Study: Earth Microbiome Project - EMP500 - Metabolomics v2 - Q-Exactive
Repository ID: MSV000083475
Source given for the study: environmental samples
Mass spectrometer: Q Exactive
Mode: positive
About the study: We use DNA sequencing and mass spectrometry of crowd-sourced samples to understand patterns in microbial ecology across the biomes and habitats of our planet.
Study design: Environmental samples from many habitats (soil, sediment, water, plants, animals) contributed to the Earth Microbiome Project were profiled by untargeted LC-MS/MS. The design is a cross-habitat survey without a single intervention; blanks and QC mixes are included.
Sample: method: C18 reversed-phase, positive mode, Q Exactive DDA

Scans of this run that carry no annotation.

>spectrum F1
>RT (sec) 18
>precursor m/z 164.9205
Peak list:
62.9821(100)

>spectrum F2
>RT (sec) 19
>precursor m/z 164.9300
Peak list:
57.0863(2)
62.9821(37)
76.9865(2)
164.9303(100)

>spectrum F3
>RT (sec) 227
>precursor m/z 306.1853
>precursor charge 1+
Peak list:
51.0800(2)
58.9861(2)
77.9841(2)
82.9793(2)
91.0546(2)
104.0924(3)
288.1392(4)
306.1854(100)

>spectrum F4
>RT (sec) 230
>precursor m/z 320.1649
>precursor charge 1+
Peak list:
57.9788(2)
320.1645(100)

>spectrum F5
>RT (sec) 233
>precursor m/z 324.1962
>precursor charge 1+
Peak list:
289.7237(3)
324.1958(100)

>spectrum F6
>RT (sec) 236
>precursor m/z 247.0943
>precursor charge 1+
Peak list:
61.9325(4)
63.9603(4)
67.0652(4)
97.9968(5)
124.0870(100)
143.9160(4)
247.0943(48)

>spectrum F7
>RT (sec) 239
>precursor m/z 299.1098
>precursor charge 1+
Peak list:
72.9804(6)
299.1092(100)

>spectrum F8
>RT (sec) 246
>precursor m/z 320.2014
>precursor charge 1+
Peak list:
52.0268(3)
143.0913(3)
175.1376(3)
320.2010(100)

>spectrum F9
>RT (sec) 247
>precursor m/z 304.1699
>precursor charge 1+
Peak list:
113.8540(2)
132.9400(3)
137.0946(2)
138.9883(2)
157.8993(2)
254.1640(2)
257.9093(2)
258.2221(2)
286.1235(4)
304.1698(100)

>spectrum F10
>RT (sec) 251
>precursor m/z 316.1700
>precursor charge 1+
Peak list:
51.0284(2)
54.0067(2)
64.9271(2)
77.9267(2)
109.0279(2)
116.1545(3)
316.1699(100)

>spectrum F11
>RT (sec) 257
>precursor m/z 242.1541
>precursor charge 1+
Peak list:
120.8671(2)
242.1542(100)

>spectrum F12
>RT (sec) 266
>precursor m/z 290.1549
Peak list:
55.0375(3)
82.9210(3)
90.9767(8)
151.1794(3)
256.0208(4)
272.1425(5)
290.1540(100)

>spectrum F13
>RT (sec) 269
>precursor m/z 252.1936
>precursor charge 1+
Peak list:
85.8972(69)
190.8091(59)
235.0539(100)

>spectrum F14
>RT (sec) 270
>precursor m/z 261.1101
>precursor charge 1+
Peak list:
108.1255(2)
123.9334(3)
205.9358(2)
261.1103(100)

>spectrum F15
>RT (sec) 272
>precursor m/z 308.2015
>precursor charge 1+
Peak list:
121.8999(2)
308.2007(100)

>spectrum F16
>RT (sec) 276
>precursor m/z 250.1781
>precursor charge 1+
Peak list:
83.9103(4)
128.9892(4)
232.0890(8)
250.1800(100)

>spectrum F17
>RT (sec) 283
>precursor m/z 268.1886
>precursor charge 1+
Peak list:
63.0096(6)
87.9807(8)
128.9440(7)
226.1218(9)
231.0681(8)
250.1222(8)
250.1781(100)

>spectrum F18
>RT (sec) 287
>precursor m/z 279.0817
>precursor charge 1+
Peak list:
64.9779(4)
80.9481(19)
118.1166(3)
179.8950(3)
201.0469(9)
219.0570(100)
230.7871(3)
234.1363(5)
240.2917(5)

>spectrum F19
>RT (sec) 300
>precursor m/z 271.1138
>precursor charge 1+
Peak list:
117.0744(4)
195.1169(7)
203.1507(5)
209.1335(7)
221.1323(17)
239.0659(6)
245.2460(5)
254.0759(22)
254.1135(13)
271.1138(100)

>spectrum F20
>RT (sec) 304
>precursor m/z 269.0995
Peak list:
77.9947(6)
83.8659(5)
141.0052(5)
219.1170(7)
236.0661(16)
251.0879(12)
251.1427(6)
252.0957(38)
269.0993(100)

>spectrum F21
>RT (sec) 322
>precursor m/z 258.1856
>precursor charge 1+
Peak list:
114.9661(2)
258.1851(100)

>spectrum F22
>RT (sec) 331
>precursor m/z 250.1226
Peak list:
81.0705(6)
84.9963(3)
127.8263(3)
153.9749(3)
165.9039(3)
193.9226(4)
232.1127(6)
250.1228(100)

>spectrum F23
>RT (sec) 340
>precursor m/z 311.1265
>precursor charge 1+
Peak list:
142.9384(100)
259.1751(8)

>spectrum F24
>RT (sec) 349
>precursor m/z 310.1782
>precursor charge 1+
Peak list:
93.9965(5)
290.1991(6)
310.1788(100)

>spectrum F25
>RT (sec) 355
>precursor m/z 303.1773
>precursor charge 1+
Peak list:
69.0700(6)
117.0698(6)
137.9450(6)
143.0861(5)
145.1007(8)
157.1007(8)
171.1168(12)
197.1324(7)
227.1787(6)
303.1770(100)

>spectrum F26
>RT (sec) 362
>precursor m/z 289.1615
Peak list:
90.9767(95)
141.0533(3)
157.1025(3)
215.0889(12)
219.0053(3)
220.9353(19)
229.1035(11)
231.9976(4)
239.1794(10)
289.1616(100)

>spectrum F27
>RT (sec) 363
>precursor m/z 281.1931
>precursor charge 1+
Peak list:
81.0700(7)
95.0856(12)
109.1012(7)
121.1012(6)
123.1170(5)
133.0644(7)
135.1167(10)
149.1322(5)
231.2106(7)
281.1949(100)

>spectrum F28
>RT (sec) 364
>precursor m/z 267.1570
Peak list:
81.0701(12)
95.0856(20)
107.0856(9)
109.1014(16)
121.1012(17)
135.1167(17)
161.1327(10)
217.1961(8)
252.1335(8)
267.1561(100)

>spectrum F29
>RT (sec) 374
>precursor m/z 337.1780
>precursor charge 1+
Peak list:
64.9777(21)
76.9791(5)
296.1968(7)
300.0118(5)
337.1798(100)

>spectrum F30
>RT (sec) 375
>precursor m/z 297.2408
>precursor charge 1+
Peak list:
81.0702(7)
109.1010(8)
241.1349(11)
251.1441(7)
255.1375(9)
255.1752(10)
269.1538(12)
279.2326(13)
280.1284(14)
297.2391(100)

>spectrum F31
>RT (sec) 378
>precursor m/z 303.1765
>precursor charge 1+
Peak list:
76.0811(3)
94.8783(4)
145.1015(6)
183.1177(5)
197.1324(6)
219.1019(13)
243.1212(4)
253.1945(12)
303.1759(100)

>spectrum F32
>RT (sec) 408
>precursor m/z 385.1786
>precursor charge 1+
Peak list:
224.1616(7)
344.2086(9)
385.1766(100)

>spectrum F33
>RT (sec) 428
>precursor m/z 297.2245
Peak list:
67.0546(6)
69.0705(14)
77.0060(8)
81.0703(20)
83.0860(6)
95.0859(20)
109.1013(13)
121.1014(6)
123.1170(6)
297.2237(100)

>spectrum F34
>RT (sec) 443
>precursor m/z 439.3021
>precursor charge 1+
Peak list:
82.0728(8)
379.2824(33)
398.2451(13)
439.3033(100)

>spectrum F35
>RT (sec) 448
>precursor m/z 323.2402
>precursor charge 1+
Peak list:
81.0701(11)
95.0854(13)
95.9380(5)
105.0700(6)
107.0858(5)
109.1013(15)
123.1172(11)
135.1163(7)
163.1482(10)
323.2408(100)

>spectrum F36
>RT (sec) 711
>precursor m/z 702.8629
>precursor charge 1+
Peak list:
90.9767(54)
158.9641(69)
226.9517(100)
294.9392(6)
362.9268(19)

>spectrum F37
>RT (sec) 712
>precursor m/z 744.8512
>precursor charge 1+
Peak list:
64.9778(49)
118.9892(3)
158.9641(5)
200.9522(100)
306.0829(3)
336.9280(21)
455.2333(3)

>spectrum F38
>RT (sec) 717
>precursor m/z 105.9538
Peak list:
60.9870(6)
64.9276(57)
78.9972(16)
97.0077(100)
99.0033(12)

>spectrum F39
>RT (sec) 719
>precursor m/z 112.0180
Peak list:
70.9421(100)
88.0043(5)
88.9525(71)
89.0020(87)
98.0073(41)
106.9630(20)

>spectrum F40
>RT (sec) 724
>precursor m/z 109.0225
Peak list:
67.9352(100)
68.9430(4)
72.9375(5)
77.0013(8)
85.9456(5)
86.0065(51)
90.9478(4)
95.0117(4)
103.9559(3)

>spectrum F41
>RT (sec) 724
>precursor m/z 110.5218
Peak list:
72.9374(4)
77.9989(18)
87.0041(100)
88.0042(15)
90.9477(5)
96.0093(7)
97.0095(6)

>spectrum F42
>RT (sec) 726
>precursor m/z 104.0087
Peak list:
58.0656(3)
60.9869(6)
62.9295(49)
78.9973(15)
97.0077(100)
99.0033(8)

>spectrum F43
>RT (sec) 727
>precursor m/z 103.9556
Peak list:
60.9869(6)
62.9295(40)
78.9973(14)
97.0077(100)
99.0033(9)
